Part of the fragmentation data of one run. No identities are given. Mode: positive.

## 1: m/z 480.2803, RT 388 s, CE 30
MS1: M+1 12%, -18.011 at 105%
[249.7958,0.396], [142.5164,0.401], [88.1124,1.000], [86.4744,0.369], [54.3415,0.374]

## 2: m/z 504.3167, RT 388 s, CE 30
[169.0865,0.288], [121.0475,0.286], [88.1121,1.000], [67.8570,0.323]

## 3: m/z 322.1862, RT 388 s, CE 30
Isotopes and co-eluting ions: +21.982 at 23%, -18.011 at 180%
[281.2199,0.810], [242.6115,1.000], [234.0207,0.818], [216.7187,0.969]

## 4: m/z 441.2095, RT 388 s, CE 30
[355.9320,1.000], [302.9959,0.991]

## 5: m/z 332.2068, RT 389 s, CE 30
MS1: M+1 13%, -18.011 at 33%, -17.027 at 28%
[258.2280,0.720], [169.0855,0.702], [88.1119,1.000], [61.9941,0.773], [60.9338,0.701]

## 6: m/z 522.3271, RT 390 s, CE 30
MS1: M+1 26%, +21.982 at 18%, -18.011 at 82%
[227.6155,0.629], [210.8853,0.607], [114.5606,0.655], [88.1118,1.000]

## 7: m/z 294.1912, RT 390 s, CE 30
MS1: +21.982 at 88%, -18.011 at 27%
[172.0176,0.894], [87.5186,0.972], [84.2110,1.000], [67.1653,0.906]

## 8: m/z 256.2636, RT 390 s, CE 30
[256.2628,1.000], [193.1215,0.145], [151.9799,0.123], [102.6229,0.164], [77.7445,0.140]

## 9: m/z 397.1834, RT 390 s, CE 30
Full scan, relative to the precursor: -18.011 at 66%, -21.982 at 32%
[232.6555,0.929], [73.5293,1.000], [67.1304,0.886]

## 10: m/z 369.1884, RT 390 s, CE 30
[266.1239,1.000], [250.2149,0.967], [228.0694,0.839], [69.9341,0.822]

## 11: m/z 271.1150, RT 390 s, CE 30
[265.1317,0.894], [256.5069,0.936], [207.3273,0.793], [139.2902,0.790], [115.9740,0.959], [70.6244,0.770], [68.7896,0.948], [67.3427,1.000]

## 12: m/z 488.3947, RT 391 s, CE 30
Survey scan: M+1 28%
[345.3177,0.321], [139.0079,0.375], [91.9843,0.324], [88.1120,1.000], [88.0759,0.506], [59.0603,0.452]

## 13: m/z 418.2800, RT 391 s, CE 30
[357.6910,0.393], [102.1270,0.396], [88.1121,1.000], [74.0967,0.352], [59.0605,0.386]

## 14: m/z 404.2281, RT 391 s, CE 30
[228.9801,0.306], [99.0436,0.321], [97.0646,0.322], [88.1122,1.000], [78.9806,0.296], [73.9958,0.306]

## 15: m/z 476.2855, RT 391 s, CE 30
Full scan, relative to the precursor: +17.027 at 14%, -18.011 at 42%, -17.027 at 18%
[407.0811,0.456], [163.1964,0.437], [102.1272,0.785], [99.9150,0.457], [97.0651,0.544], [88.1120,1.000], [59.0604,0.505]

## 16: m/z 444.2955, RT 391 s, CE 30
[376.2108,0.350], [223.7824,0.417], [156.7793,0.380], [88.1120,1.000], [73.5582,0.412], [59.1882,0.356], [58.6327,0.386]

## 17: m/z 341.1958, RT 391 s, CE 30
[207.1477,0.972], [118.8730,1.000], [100.4340,0.892], [52.4368,0.843]

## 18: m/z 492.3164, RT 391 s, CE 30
[379.6938,0.300], [318.7567,0.286], [169.0869,0.288], [113.0604,0.253], [102.1277,1.000], [88.1119,0.540], [59.0604,0.384]

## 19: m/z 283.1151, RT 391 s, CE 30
[194.9886,0.953], [124.8652,1.000], [120.1974,0.922], [87.6295,0.945], [77.8429,0.864], [61.3052,0.994], [57.9125,0.953]

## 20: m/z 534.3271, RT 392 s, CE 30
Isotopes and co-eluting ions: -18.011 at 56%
[380.0786,0.802], [279.9044,0.825], [123.0813,0.774], [88.1118,1.000]

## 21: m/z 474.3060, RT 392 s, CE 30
[405.6919,0.353], [88.1121,1.000], [86.9793,0.332], [59.0602,0.299], [50.9573,0.312]

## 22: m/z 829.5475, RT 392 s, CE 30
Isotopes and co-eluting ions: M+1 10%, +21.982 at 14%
[186.0777,0.172], [185.0766,0.288], [184.0732,1.000]

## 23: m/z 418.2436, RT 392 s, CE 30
[183.1827,0.393], [102.1278,0.551], [88.1121,1.000], [59.0604,0.441]

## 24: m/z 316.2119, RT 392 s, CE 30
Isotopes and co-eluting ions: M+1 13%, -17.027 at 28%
[316.2145,1.000], [312.9405,0.617], [123.1171,0.595], [111.0439,0.808], [88.1126,0.856], [83.0993,0.617]

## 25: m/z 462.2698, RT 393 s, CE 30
[396.9796,0.506], [222.9796,0.382], [160.0698,1.000], [159.0663,0.832], [155.0060,0.444], [102.1278,0.524], [88.1119,0.989]

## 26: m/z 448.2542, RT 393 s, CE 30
[169.0879,0.136], [99.0436,0.211], [88.1120,1.000], [59.0604,0.200]

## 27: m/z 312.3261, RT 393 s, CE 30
[312.3279,1.000], [287.5727,0.513], [183.8200,0.468], [130.4357,0.410], [107.2493,0.378], [80.5333,0.368], [59.5561,0.435], [56.8090,0.378], [50.6189,0.393]

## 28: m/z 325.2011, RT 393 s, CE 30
[284.3862,1.000], [117.6872,0.873], [111.5007,0.916]

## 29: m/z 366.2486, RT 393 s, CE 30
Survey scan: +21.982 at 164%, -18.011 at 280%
[343.3634,1.000], [150.3007,0.842], [112.3751,0.754], [94.5263,0.804], [62.7640,0.827]

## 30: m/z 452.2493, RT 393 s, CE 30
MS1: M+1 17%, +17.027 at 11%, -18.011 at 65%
[104.6467,0.882], [93.5192,1.000], [70.6158,0.865], [57.2067,0.835]

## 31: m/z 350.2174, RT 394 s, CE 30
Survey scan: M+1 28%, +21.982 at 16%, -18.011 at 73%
[200.5847,0.967], [149.0334,1.000], [75.3066,0.919], [70.0299,0.971], [60.4864,0.865], [57.3442,0.873], [55.7669,0.868]

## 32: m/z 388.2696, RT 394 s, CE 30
[131.1570,0.148], [102.1278,0.190], [96.1844,0.129], [88.1119,1.000], [74.1994,0.134], [56.4449,0.135]

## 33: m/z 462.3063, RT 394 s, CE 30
[319.0579,0.493], [296.8387,0.453], [102.1276,0.799], [88.1120,1.000], [59.0603,0.522]

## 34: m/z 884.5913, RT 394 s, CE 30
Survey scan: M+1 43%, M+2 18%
[826.5474,0.056], [184.0731,1.000]

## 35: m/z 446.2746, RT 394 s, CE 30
[441.2744,0.260], [413.9354,0.294], [359.1869,0.318], [123.1176,0.307], [102.1277,0.416], [88.1119,1.000]

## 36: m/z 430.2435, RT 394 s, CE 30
[400.1997,0.406], [118.8704,0.437], [88.1120,1.000], [75.0010,0.426]

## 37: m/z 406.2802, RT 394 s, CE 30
[255.0777,0.478], [196.4468,0.497], [88.1120,1.000], [81.3736,0.506], [74.7876,0.530]

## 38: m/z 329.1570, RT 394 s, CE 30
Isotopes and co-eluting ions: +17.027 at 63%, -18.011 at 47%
[295.7812,1.000], [86.0827,0.804], [55.9352,0.720], [53.9574,0.841]

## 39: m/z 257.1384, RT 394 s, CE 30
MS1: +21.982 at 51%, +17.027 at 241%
[62.0934,1.000]

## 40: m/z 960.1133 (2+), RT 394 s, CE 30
[1719.1053,0.142], [1718.0804,0.198], [1421.3074,0.054], [1417.9178,0.057], [1416.8787,0.059], [960.1087,0.065], [943.1157,0.256], [942.8722,0.055], [942.6235,1.000], [942.1241,0.991], [919.0468,0.056], [750.5043,0.061], [528.0483,0.044], [385.2658,0.064], [367.2600,0.085], [329.3336,0.049], [202.1068,0.066], [184.1702,0.173], [171.5773,0.049], [168.7421,0.056], [166.1584,0.315]

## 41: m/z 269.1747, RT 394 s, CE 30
[123.1174,1.000], [104.9925,0.988], [82.1091,0.815]

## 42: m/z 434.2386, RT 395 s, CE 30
[262.0139,0.451], [190.1833,0.477], [99.0445,0.698], [88.1118,1.000], [74.0966,0.445], [66.8944,0.489], [56.0443,0.453]

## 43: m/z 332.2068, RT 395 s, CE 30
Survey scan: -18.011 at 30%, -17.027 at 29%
[160.9549,0.913], [123.4357,1.000], [86.0740,0.937], [76.3304,0.883]

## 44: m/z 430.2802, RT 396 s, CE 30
[420.0423,0.368], [366.2439,0.341], [172.2157,0.314], [102.1274,0.413], [88.1119,1.000]

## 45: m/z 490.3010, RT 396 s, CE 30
[370.1407,0.441], [265.7328,0.391], [199.1659,0.403], [112.9686,0.473], [99.0434,0.407], [88.1121,1.000]

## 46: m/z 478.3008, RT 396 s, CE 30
[404.4218,0.149], [88.1118,1.000]

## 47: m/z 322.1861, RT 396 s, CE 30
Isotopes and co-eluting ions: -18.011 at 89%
[269.7390,1.000], [209.5894,0.822], [172.9555,0.794], [137.5195,0.984], [61.5204,0.781], [55.3654,0.800], [54.5071,0.979]

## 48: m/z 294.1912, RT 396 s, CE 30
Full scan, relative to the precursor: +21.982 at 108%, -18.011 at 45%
[231.7348,0.911], [161.8549,1.000], [123.0808,0.993], [75.9198,0.871], [71.8965,0.981]

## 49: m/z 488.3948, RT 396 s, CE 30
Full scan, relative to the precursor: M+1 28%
[209.9969,1.000], [209.0771,0.786], [181.8380,0.865], [73.8844,0.849]

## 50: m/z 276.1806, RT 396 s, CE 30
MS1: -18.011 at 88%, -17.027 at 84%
[267.2365,0.914], [230.8778,1.000], [101.0470,0.868], [50.0604,0.981]

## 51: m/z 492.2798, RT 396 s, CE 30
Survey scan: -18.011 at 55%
[418.7320,0.730], [266.7650,0.654], [102.1276,1.000], [99.0437,0.764], [97.0649,0.724], [76.0412,0.708], [59.0605,0.773]

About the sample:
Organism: Caenorhabditis elegans
Mass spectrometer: Thermo Orbitrap ID-X Tribrid
Medium: NGM plates with OP50, 51 mM NaCl
Method: positive mode lipidomics, C18
Genotype: osm-8(dr170) mutant
Time: day 1 adult
Material: whole worms (day 1 adults)
This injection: sample source: C.Elegans tissue
Study: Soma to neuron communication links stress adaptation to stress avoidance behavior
